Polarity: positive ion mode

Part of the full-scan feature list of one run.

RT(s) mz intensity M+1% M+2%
924 526.525 8.7e1 - -
924 548.503 8.1e1 51 -
924 568.569 6.8e1 - -
924 546.496 6.0e1 - -
924 605.569 4.8e1 - -
924 577.532 4.8e1 - -
924 563.518 3.9e1 - -
924 515.350 2.5e1 - -
925 618.585 6.7e1 - -
925 607.596 4.3e1 - -
925 591.552 3.6e1 - -
925 603.546 3.3e1 - -
925 325.269 2.6e1 - -
925 490.426 2.1e1 - -
925 449.242 1.9e1 - -
925 685.633 1.9e1 - -
925 634.609 7.6e1 - -
925 498.493 4.8e1 - -
925 614.560 4.4e1 - -
925 142.985 3.4e1 - -
925 516.445 2.7e1 - -
925 584.498 2.1e1 - -
925 519.462 2.0e1 - -
926 588.542 7.8e1 - -
926 646.619 6.1e1 - -
926 157.082 4.5e1 - -
926 619.582 4.4e1 - -
926 528.229 2.4e1 - -
926 226.952 2.3e1 - -
926 508.263 6.2e1 - -
926 551.528 5.5e1 - -
926 480.451 3.8e1 - -
926 511.501 3.6e1 - -
926 678.663 3.3e1 - -
926 468.444 3.1e1 - -
926 369.291 2.8e1 - -
926 284.908 2.1e1 - -
926 705.681 2.0e1 - -
927 572.518 5.1e1 - -
927 383.269 4.9e1 - -
927 243.882 4.1e1 - -
927 544.473 3.9e1 - -
927 633.589 3.7e1 - -
927 138.977 3.0e1 - -
927 143.068 2.2e1 - -
927 483.455 2.2e1 - -
927 708.717 1.9e1 - -
927 622.618 7.2e1 - -
927 630.588 5.9e1 - -
927 541.534 4.4e1 - -
927 658.609 4.2e1 - -
927 535.499 3.8e1 - -
927 672.634 3.3e1 - -
927 673.638 2.5e1 - -
927 481.450 2.1e1 - -
927 143.063 1.9e1 - -
928 140.992 8.5e1 - -
928 648.628 6.7e1 - -
928 662.639 5.9e1 - -
928 644.597 5.2e1 - -
928 525.512 4.7e1 - -
928 690.674 4.2e1 - -
928 615.552 2.9e1 - -
928 103.955 2.6e1 - -
928 661.634 2.5e1 - -
928 469.449 1.9e1 - -
928 472.477 1.8e1 - -
929 620.603 8.8e1 - -
929 141.982 7.8e1 - -
929 546.489 6.3e1 54 -
929 616.572 6.3e1 - -
929 581.572 3.8e1 - -
929 647.616 3.2e1 - -
929 686.647 3.0e1 - -
929 692.686 2.8e1 - -
929 671.631 2.0e1 - -
929 158.963 2.0e1 - -
929 594.582 8.4e1 55 -
929 527.231 8.1e1 - -
929 313.263 7.4e1 - -
929 567.555 5.3e1 - -
929 637.626 3.7e1 - -
929 514.525 2.6e1 - -
929 497.469 2.5e1 - -
929 515.388 2.3e1 - -
930 632.598 6.4e1 - -
930 581.579 4.6e1 - -
930 651.639 3.8e1 - -
930 504.436 3.4e1 - -
930 700.660 3.1e1 - -
930 534.492 8.3e1 - -
930 628.562 5.0e1 - -
930 101.008 2.8e1 - -
930 611.618 2.6e1 - -
930 483.477 2.1e1 - -
930 478.438 2.1e1 - -
930 657.614 2.0e1 - -
930 467.270 2.0e1 - -
931 588.534 8.0e1 - -
931 586.529 4.8e1 - -
